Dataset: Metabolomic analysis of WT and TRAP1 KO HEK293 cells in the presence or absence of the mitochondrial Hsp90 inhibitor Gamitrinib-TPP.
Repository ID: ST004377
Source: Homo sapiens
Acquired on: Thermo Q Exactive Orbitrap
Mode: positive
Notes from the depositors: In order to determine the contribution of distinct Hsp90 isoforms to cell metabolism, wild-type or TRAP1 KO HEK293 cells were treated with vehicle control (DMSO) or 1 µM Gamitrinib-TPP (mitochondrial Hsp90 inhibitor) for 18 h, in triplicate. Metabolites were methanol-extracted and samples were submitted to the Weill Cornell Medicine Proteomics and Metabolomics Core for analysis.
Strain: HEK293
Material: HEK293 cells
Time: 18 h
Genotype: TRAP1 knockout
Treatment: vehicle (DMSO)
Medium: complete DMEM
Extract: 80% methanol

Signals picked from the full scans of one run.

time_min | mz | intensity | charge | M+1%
21.51 | 148.087 | 1.7e5 | - | -
21.51 | 168.113 | 1.7e5 | - | -
21.51 | 145.061 | 1.6e5 | - | -
21.51 | 142.061 | 1.6e5 | - | -
21.51 | 170.092 | 1.5e5 | - | -
21.51 | 123.055 | 1.5e5 | - | -
21.51 | 120.066 | 1.5e5 | - | -
21.51 | 195.135 | 1.5e5 | - | -
21.51 | 169.097 | 1.4e5 | - | -
21.51 | 136.062 | 1.4e5 | - | -
21.51 | 108.055 | 1.4e5 | - | -
21.51 | 197.165 | 1.4e5 | - | -
21.51 | 158.129 | 1.4e5 | - | -
21.51 | 300.061 | 1.4e5 | - | -
21.51 | 172.072 | 1.3e5 | - | -
21.51 | 100.051 | 1.3e5 | - | -
21.51 | 123.067 | 1.2e5 | - | -
21.51 | 184.108 | 1.2e5 | - | -
21.51 | 155.118 | 1.2e5 | - | -
21.51 | 124.102 | 1.2e5 | - | -
21.51 | 171.088 | 1.2e5 | - | -
21.51 | 389.345 | 1.2e5 | - | -
21.51 | 215.158 | 1.2e5 | - | -
21.51 | 172.108 | 1.2e5 | - | -
21.51 | 157.061 | 1.1e5 | - | -
21.51 | 177.113 | 1.1e5 | - | -
21.51 | 127.050 | 1.1e5 | - | -
21.51 | 138.086 | 1.1e5 | - | -
21.51 | 104.034 | 1.1e5 | - | -
21.51 | 170.129 | 9.7e4 | - | -
21.51 | 301.058 | 9.6e4 | - | -
21.51 | 135.066 | 9.0e4 | - | -
21.51 | 160.072 | 8.9e4 | - | -
21.51 | 139.087 | 8.6e4 | - | -
21.51 | 234.196 | 8.4e4 | - | -
21.51 | 182.092 | 8.2e4 | - | -
21.51 | 190.071 | 8.2e4 | - | -
21.51 | 171.095 | 8.1e4 | - | -
21.51 | 139.062 | 7.6e4 | - | -
21.51 | 131.045 | 7.5e4 | - | -
21.51 | 209.140 | 7.3e4 | - | -
21.51 | 168.077 | 7.1e4 | - | -
21.51 | 180.159 | 6.8e4 | - | -
21.51 | 148.108 | 6.7e4 | - | -
21.51 | 177.077 | 6.4e4 | - | -
21.51 | 171.138 | 6.3e4 | - | -
21.51 | 157.086 | 6.3e4 | - | -
21.51 | 73.040 | 6.2e4 | - | -
21.51 | 239.150 | 6.0e4 | - | -
21.51 | 125.107 | 6.0e4 | - | -
21.51 | 202.082 | 5.8e4 | - | -
21.51 | 172.170 | 5.0e4 | - | -
21.51 | 172.133 | 4.7e4 | - | -
21.51 | 221.140 | 2.7e4 | - | -
21.53 | 157.097 | 2.4e5 | - | -
21.53 | 203.103 | 2.3e5 | - | -
21.53 | 173.092 | 2.2e5 | - | -
21.53 | 187.108 | 2.1e5 | - | -
21.53 | 281.050 | 2.1e5 | - | -
21.53 | 124.078 | 2.1e5 | - | -
21.53 | 177.087 | 2.0e5 | - | -
21.53 | 164.093 | 1.9e5 | - | -
21.53 | 148.060 | 1.9e5 | - | -
21.53 | 190.108 | 1.9e5 | - | -
21.53 | 176.055 | 1.8e5 | - | -
21.53 | 160.097 | 1.8e5 | - | -
21.53 | 176.092 | 1.7e5 | - | -
21.53 | 144.102 | 1.7e5 | - | -
21.53 | 155.081 | 1.7e5 | - | -
21.53 | 185.092 | 1.6e5 | - | -
21.53 | 131.118 | 1.6e5 | - | -
21.53 | 120.056 | 1.5e5 | - | -
21.53 | 136.125 | 1.5e5 | - | -
21.53 | 133.097 | 1.5e5 | - | -
21.53 | 219.135 | 1.2e5 | - | -
21.53 | 127.075 | 1.2e5 | - | -
21.53 | 156.102 | 1.2e5 | - | -
21.53 | 186.124 | 1.2e5 | - | -
21.53 | 158.081 | 1.1e5 | - | -
21.53 | 206.103 | 1.1e5 | - | -
21.53 | 88.039 | 1.1e5 | - | -
21.53 | 202.118 | 1.0e5 | - | -
21.53 | 117.091 | 1.0e5 | - | -
21.53 | 135.077 | 8.4e4 | - | -
21.53 | 140.071 | 7.8e4 | - | -
21.53 | 174.124 | 7.7e4 | - | -
21.53 | 129.054 | 7.3e4 | - | -
21.53 | 192.149 | 7.0e4 | - | -
21.53 | 78.046 | 7.0e4 | - | -
21.53 | 137.071 | 5.2e4 | - | -
21.53 | 169.134 | 4.9e4 | - | -
21.53 | 124.058 | 4.1e4 | - | -
21.56 | 130.131 | 2.3e5 | - | -
21.56 | 97.101 | 2.1e5 | - | -
21.56 | 101.060 | 2.0e5 | - | -
21.56 | 99.100 | 1.8e5 | - | -
21.56 | 88.084 | 1.6e5 | - | -
21.56 | 191.142 | 1.6e5 | - | -
21.56 | 135.117 | 1.5e5 | - | -
21.56 | 142.122 | 1.5e5 | - | -
21.56 | 99.044 | 1.5e5 | - | -
21.56 | 154.159 | 1.3e5 | - | -
21.56 | 109.101 | 1.3e5 | - | -
21.56 | 264.090 | 1.2e5 | - | -
21.56 | 113.133 | 9.9e4 | - | -
21.56 | 91.073 | 9.9e4 | - | -
21.56 | 169.085 | 9.4e4 | - | -
21.56 | 89.060 | 9.0e4 | - | -
21.56 | 220.119 | 8.0e4 | - | -
21.56 | 116.058 | 8.0e4 | - | -
21.56 | 138.090 | 6.5e4 | - | -
21.56 | 235.204 | 5.8e4 | - | -
21.56 | 207.032 | 5.0e4 | - | -
21.56 | 74.046 | 4.6e4 | - | -
21.56 | 110.060 | 4.2e4 | - | -
21.56 | 155.070 | 4.2e4 | - | -
21.56 | 145.122 | 4.0e4 | - | -
21.56 | 152.045 | 3.7e4 | - | -
21.56 | 147.079 | 3.6e4 | - | -
21.58 | 134.071 | 2.2e5 | - | -
21.58 | 124.072 | 1.5e5 | - | -
21.58 | 151.112 | 1.2e5 | - | -
21.58 | 124.123 | 9.6e4 | - | -
21.58 | 169.122 | 9.5e4 | - | -
21.58 | 141.127 | 8.9e4 | - | -
21.58 | 167.112 | 8.8e4 | - | -
21.58 | 175.098 | 8.2e4 | - | -
21.58 | 124.040 | 7.4e4 | - | -
21.58 | 198.136 | 7.3e4 | - | -
21.58 | 185.165 | 7.1e4 | - | -
21.58 | 168.096 | 6.0e4 | - | -
21.58 | 185.117 | 5.2e4 | - | -
21.58 | 144.138 | 5.2e4 | - | -
21.58 | 183.174 | 5.2e4 | - | -
21.58 | 136.021 | 4.9e4 | - | -
21.58 | 170.154 | 4.5e4 | - | -
21.58 | 221.184 | 4.3e4 | - | -
21.58 | 97.065 | 4.2e4 | - | -
21.58 | 206.165 | 4.1e4 | - | -
21.58 | 180.090 | 3.7e4 | - | -
21.60 | 197.103 | 2.4e5 | - | -
21.60 | 163.133 | 2.2e5 | - | -
21.60 | 99.068 | 2.0e5 | - | -
21.60 | 136.062 | 1.7e5 | - | -
21.60 | 71.060 | 1.6e5 | - | -
21.60 | 239.114 | 1.6e5 | - | -
21.60 | 111.055 | 1.6e5 | - | -
21.60 | 224.067 | 1.3e5 | - | -
21.60 | 121.064 | 1.2e5 | - | -
21.60 | 157.122 | 1.2e5 | - | -
21.60 | 72.081 | 1.2e5 | - | -
21.60 | 192.124 | 1.1e5 | - | -
21.60 | 238.130 | 1.1e5 | - | -
21.60 | 109.063 | 9.8e4 | - | -
21.60 | 218.139 | 9.3e4 | - | -
21.60 | 174.087 | 8.8e4 | - | -
21.60 | 143.118 | 8.6e4 | - | -
21.60 | 229.227 | 8.0e4 | - | -
21.60 | 199.169 | 7.0e4 | - | -
21.60 | 155.143 | 7.0e4 | - | -
21.60 | 392.287 | 6.8e4 | - | -
21.60 | 167.106 | 6.8e4 | - | -
21.60 | 179.106 | 4.9e4 | - | -
21.60 | 131.070 | 4.8e4 | - | -
21.62 | 124.100 | 1.3e5 | - | -
21.62 | 123.075 | 1.2e5 | - | -
21.62 | 81.070 | 1.2e5 | - | -
21.62 | 96.068 | 9.9e4 | - | -
21.62 | 151.061 | 6.6e4 | - | -
21.62 | 75.044 | 4.1e4 | - | -
21.62 | 93.070 | 3.7e4 | - | -
21.62 | 83.049 | 3.5e4 | - | -
21.62 | 108.064 | 3.0e4 | - | -
21.64 | 141.091 | 1.6e5 | - | -
21.64 | 132.084 | 1.5e5 | - | -
21.64 | 250.191 | 1.4e5 | - | -
21.64 | 150.090 | 5.5e4 | - | -
21.64 | 169.159 | 4.9e4 | - | -
21.64 | 138.055 | 4.8e4 | - | -
21.64 | 371.101 | 4.0e4 | - | -
21.66 | 112.051 | 2.4e5 | - | -
21.66 | 90.055 | 2.3e5 | - | -
21.66 | 146.081 | 2.1e5 | - | -
21.66 | 111.066 | 1.8e5 | - | -
21.66 | 140.058 | 1.4e5 | - | -
21.66 | 171.149 | 1.1e5 | - | -
21.66 | 136.051 | 1.1e5 | - | -
21.66 | 113.060 | 1.0e5 | - | -
21.66 | 127.050 | 1.0e5 | - | -
21.66 | 171.076 | 1.0e5 | - | -
21.66 | 221.103 | 9.5e4 | - | -
21.66 | 155.107 | 8.1e4 | - | -
21.66 | 109.063 | 7.5e4 | - | -
21.66 | 136.076 | 6.8e4 | - | -
21.66 | 84.078 | 6.4e4 | - | -
21.66 | 142.074 | 6.3e4 | - | -
21.66 | 243.135 | 5.6e4 | - | -
21.66 | 117.074 | 5.3e4 | - | -
21.66 | 158.118 | 5.3e4 | - | -
21.66 | 207.055 | 4.9e4 | - | -
